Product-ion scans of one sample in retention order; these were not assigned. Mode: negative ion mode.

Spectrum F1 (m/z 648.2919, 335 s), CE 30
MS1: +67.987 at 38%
- 78.9591 (11);
- 94.1022 (10);
- 113.0271 (9);
- 128.9596 (60);
- 138.9284 (11);
- 273.8164 (12);
- 279.2328 (100);
- 504.3069 (15)

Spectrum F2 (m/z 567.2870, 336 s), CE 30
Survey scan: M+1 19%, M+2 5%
- 61.0252 (4);
- 68.9935 (3);
- 78.9590 (100);
- 88.0323 (3);
- 96.9694 (29);
- 114.9803 (4);
- 138.0317 (4);
- 279.2324 (27);
- 280.2360 (42);
- 281.2403 (29);
- 282.2416 (12);
- 357.0891 (41);
- 401.4434 (4);
- 411.0774 (3);
- 450.7976 (3);
- 506.3181 (7);
- 507.3170 (23);
- 567.2874 (59)

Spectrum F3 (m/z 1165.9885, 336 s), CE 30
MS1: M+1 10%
- 58.0616 (73);
- 114.0191 (81);
- 150.8626 (100);
- 229.2636 (81);
- 775.8740 (90)

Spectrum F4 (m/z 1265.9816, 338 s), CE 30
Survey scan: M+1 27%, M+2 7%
- 224.8288 (72);
- 303.7952 (70);
- 666.2102 (76);
- 1002.5380 (82);
- 1065.5435 (100);
- 1137.5752 (77);
- 1216.2410 (80)

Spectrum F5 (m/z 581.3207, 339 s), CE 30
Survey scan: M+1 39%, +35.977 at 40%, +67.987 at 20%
- 61.9881 (100);
- 79.9174 (3);
- 99.9356 (3);
- 279.2313 (4);
- 306.2522 (5)

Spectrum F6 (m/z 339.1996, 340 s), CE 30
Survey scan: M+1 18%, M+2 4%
- 84.8025 (1);
- 183.0120 (9);
- 339.1998 (100)

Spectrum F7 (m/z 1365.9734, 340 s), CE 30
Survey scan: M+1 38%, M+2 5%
- 181.9796 (69);
- 198.1543 (67);
- 864.1747 (100);
- 950.4013 (80)

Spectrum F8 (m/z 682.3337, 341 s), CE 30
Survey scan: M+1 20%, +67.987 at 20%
- 54.0293 (6);
- 74.0746 (5);
- 80.9420 (6);
- 112.9856 (100);
- 141.0516 (6);
- 152.9953 (8);
- 262.7544 (6);
- 285.7993 (6);
- 329.3589 (6);
- 332.3670 (6);
- 405.6654 (7)

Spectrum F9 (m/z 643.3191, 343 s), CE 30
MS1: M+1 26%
- 78.0997 (4);
- 78.9591 (100);
- 96.9695 (33);
- 139.0818 (4);
- 192.2412 (4);
- 209.7904 (4);
- 215.0241 (4);
- 219.0571 (4);
- 257.9726 (5);
- 305.3507 (5);
- 357.0895 (46);
- 432.9642 (5);
- 567.4802 (5);
- 643.3190 (40)

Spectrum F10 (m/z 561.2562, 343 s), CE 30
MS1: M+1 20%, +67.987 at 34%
- 61.9879 (16);
- 196.0379 (5);
- 200.8918 (4);
- 279.2330 (100);
- 280.2361 (6);
- 561.2645 (6)

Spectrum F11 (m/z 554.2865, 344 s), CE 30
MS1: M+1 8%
- 78.9587 (13);
- 279.2329 (100);
- 329.2483 (98);
- 420.8303 (10)

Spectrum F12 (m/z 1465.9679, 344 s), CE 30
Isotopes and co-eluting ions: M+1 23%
- 179.1442 (67);
- 268.9055 (77);
- 320.3386 (77);
- 784.2842 (87);
- 1342.7574 (94);
- 1379.2085 (100)

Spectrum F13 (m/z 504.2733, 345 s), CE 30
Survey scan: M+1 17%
- 55.7297 (4);
- 61.4679 (4);
- 62.6988 (4);
- 67.5902 (4);
- 69.7811 (4);
- 91.8466 (4);
- 92.3846 (5);
- 124.6935 (4);
- 164.6212 (5);
- 279.2331 (100);
- 417.0156 (5)

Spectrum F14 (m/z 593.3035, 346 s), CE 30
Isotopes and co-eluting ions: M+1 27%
- 63.9162 (3);
- 71.0177 (3);
- 78.9590 (100);
- 96.9694 (23);
- 137.1304 (4);
- 224.0130 (5);
- 281.2490 (19);
- 306.2498 (6);
- 357.0878 (40);
- 593.3044 (51)

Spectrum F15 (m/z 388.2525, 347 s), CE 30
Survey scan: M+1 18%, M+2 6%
- 73.9615 (1);
- 79.9572 (2);
- 180.8213 (2);
- 288.6898 (1);
- 335.2027 (2);
- 388.2526 (100)

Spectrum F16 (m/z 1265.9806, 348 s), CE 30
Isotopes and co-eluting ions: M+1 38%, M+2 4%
- 72.0848 (68);
- 89.9351 (75);
- 151.8484 (92);
- 393.2700 (90);
- 621.4841 (100);
- 679.2327 (95)

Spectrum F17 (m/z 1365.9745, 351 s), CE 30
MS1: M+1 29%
- 61.4839 (45);
- 91.8078 (100);
- 99.4861 (45);
- 181.6374 (46);
- 215.3256 (48);
- 248.5723 (49);
- 395.0377 (54);
- 571.3623 (56);
- 921.0873 (52)

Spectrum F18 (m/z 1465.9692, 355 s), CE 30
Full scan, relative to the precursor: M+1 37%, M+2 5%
- 82.0888 (80);
- 149.0769 (84);
- 608.1306 (88);
- 731.1686 (99);
- 1081.5885 (100)

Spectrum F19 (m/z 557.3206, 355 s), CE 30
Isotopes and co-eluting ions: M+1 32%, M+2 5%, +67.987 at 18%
- 61.9881 (100);
- 90.9771 (3);
- 98.1213 (3);
- 106.0877 (3);
- 132.9866 (3);
- 183.0950 (3);
- 198.7712 (3);
- 236.0873 (4);
- 513.0505 (4)

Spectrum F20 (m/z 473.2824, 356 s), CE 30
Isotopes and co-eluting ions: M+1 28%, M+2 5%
- 138.8250 (2);
- 205.1600 (2);
- 228.1964 (2);
- 259.2269 (2);
- 473.2824 (100)

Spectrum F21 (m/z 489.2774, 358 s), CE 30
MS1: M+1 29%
- 283.1104 (100)

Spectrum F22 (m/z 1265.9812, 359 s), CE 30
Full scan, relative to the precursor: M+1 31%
- 64.0404 (67);
- 360.7123 (92);
- 475.3456 (95);
- 631.6152 (91);
- 644.9401 (100);
- 858.3176 (97)

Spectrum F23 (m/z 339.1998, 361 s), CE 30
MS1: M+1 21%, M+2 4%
- 85.9419 (1);
- 103.1101 (1);
- 183.0119 (8);
- 339.1997 (100)

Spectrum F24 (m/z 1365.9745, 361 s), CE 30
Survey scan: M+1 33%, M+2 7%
- 52.1743 (52);
- 54.6365 (48);
- 70.5957 (48);
- 91.8049 (65);
- 91.8097 (100);
- 117.5163 (54);
- 179.4803 (59);
- 222.6513 (55);
- 282.5187 (62);
- 286.3400 (63);
- 928.8185 (63)

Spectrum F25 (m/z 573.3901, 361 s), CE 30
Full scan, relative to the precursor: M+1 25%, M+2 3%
- 242.0804 (3);
- 288.2925 (100);
- 513.3689 (23)

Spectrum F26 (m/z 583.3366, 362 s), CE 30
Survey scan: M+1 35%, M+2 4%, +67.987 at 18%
- 61.9880 (100);
- 168.8710 (3);
- 276.2144 (4);
- 281.2492 (5)

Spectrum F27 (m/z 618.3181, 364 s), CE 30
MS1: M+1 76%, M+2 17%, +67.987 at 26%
- 78.9591 (35);
- 96.9602 (25);
- 96.9695 (100);
- 97.0794 (2);
- 156.9006 (2);
- 176.0599 (2);
- 213.9123 (2);
- 215.9449 (3);
- 332.2665 (4);
- 333.2679 (4);
- 344.0212 (3);
- 348.1258 (3);
- 529.6057 (3);
- 558.3383 (3)

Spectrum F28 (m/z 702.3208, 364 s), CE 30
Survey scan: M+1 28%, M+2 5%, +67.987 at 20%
- 61.0746 (4);
- 61.9882 (4);
- 67.9934 (4);
- 96.9697 (8);
- 112.9857 (100);
- 126.9308 (5);
- 245.9357 (5);
- 281.2480 (7);
- 425.9272 (5)

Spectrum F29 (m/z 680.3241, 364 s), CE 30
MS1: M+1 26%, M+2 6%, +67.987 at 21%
- 51.0713 (3);
- 76.0604 (3);
- 115.9206 (100);
- 130.9833 (5);
- 146.0515 (3);
- 153.8148 (4);
- 158.9758 (45);
- 278.1056 (3);
- 280.0148 (4);
- 326.2690 (4);
- 375.2540 (4);
- 560.1120 (5)

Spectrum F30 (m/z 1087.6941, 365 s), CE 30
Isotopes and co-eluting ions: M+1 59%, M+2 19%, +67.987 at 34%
- 132.9762 (3);
- 203.1104 (3);
- 280.6952 (3);
- 281.2484 (100);
- 368.9578 (3);
- 398.1388 (4);
- 404.4799 (3);
- 408.0708 (3);
- 500.5615 (4);
- 506.3263 (27);
- 704.0029 (3);
- 732.4926 (4);
- 777.9487 (3)

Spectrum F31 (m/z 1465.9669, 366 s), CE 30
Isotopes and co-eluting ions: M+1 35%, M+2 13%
- 50.0387 (64);
- 71.0336 (64);
- 77.0871 (64);
- 95.1068 (66);
- 277.1175 (85);
- 286.1384 (85);
- 562.1128 (84);
- 893.0593 (82);
- 1066.7306 (100)

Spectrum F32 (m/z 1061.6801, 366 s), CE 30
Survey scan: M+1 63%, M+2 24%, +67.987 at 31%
- 68.9330 (3);
- 141.8138 (3);
- 170.0095 (4);
- 213.2655 (4);
- 224.0701 (5);
- 255.2326 (65);
- 271.1255 (4);
- 281.2485 (100);
- 342.9383 (5);
- 408.7737 (4);
- 480.3130 (33);
- 506.3234 (29);
- 774.6014 (4)

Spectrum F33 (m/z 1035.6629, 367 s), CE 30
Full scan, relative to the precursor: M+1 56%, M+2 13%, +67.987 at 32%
- 224.0696 (10);
- 242.0801 (3);
- 255.2329 (100);
- 474.0554 (2);
- 480.3094 (52);
- 540.3331 (3);
- 577.8265 (2)

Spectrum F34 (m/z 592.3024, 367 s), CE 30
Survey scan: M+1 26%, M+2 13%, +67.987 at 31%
- 78.9590 (25);
- 96.9601 (15);
- 96.9695 (100);
- 255.2325 (3)

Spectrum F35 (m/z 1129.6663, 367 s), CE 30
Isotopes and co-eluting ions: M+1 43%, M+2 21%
- 112.9857 (100);
- 185.0641 (9);
- 299.1627 (8);
- 776.4233 (11);
- 974.9578 (9)

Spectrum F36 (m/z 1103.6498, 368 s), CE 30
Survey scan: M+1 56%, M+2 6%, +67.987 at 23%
- 56.9285 (6);
- 69.9261 (5);
- 87.9790 (5);
- 97.8767 (5);
- 112.9856 (100);
- 150.9087 (7);
- 255.2333 (12);
- 441.7663 (6);
- 452.0509 (6);
- 454.5547 (7);
- 480.3113 (8);
- 571.6947 (7);
- 701.6296 (6);
- 717.8180 (7);
- 734.5956 (6)

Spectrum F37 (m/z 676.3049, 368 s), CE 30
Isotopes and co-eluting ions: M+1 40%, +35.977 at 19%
- 96.9696 (8);
- 112.9855 (100);
- 180.9726 (5);
- 206.9520 (3);
- 408.2881 (4)

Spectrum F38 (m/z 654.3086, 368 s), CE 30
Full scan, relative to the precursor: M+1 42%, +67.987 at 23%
- 51.9690 (2);
- 115.9206 (100);
- 130.9835 (6);
- 158.9758 (54);
- 444.1182 (3);
- 517.5777 (3)

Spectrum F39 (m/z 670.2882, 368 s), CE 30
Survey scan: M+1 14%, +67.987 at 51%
- 146.9611 (51);
- 174.9560 (100);
- 186.7938 (3);
- 249.2473 (3);
- 477.7426 (4);
- 632.1891 (4)

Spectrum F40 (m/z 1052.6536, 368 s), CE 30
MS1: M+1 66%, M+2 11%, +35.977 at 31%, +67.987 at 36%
- 61.9880 (100);
- 242.9957 (7);
- 243.8856 (6);
- 255.2314 (8);
- 281.2492 (8);
- 303.6734 (7);
- 480.3115 (10);
- 553.3678 (7);
- 557.3198 (11)

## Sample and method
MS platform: Thermo Q Exactive Orbitrap
Study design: Heart lipidomics of wild type and CHCHD10 S55L heterozygous knock-in mice fed a control or high fat diet from in utero until 75 days. The study tests how high fat diet alters the heart lipid profile in mutant versus wild type mice.
Method: negative mode
Run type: pooled QC
Sample: chromatography: Reversed phase; Imtakt Cadenza CD-C18 (150 x 2.1mm, 3um); treatment: High Fat Diet; material: Heart
Data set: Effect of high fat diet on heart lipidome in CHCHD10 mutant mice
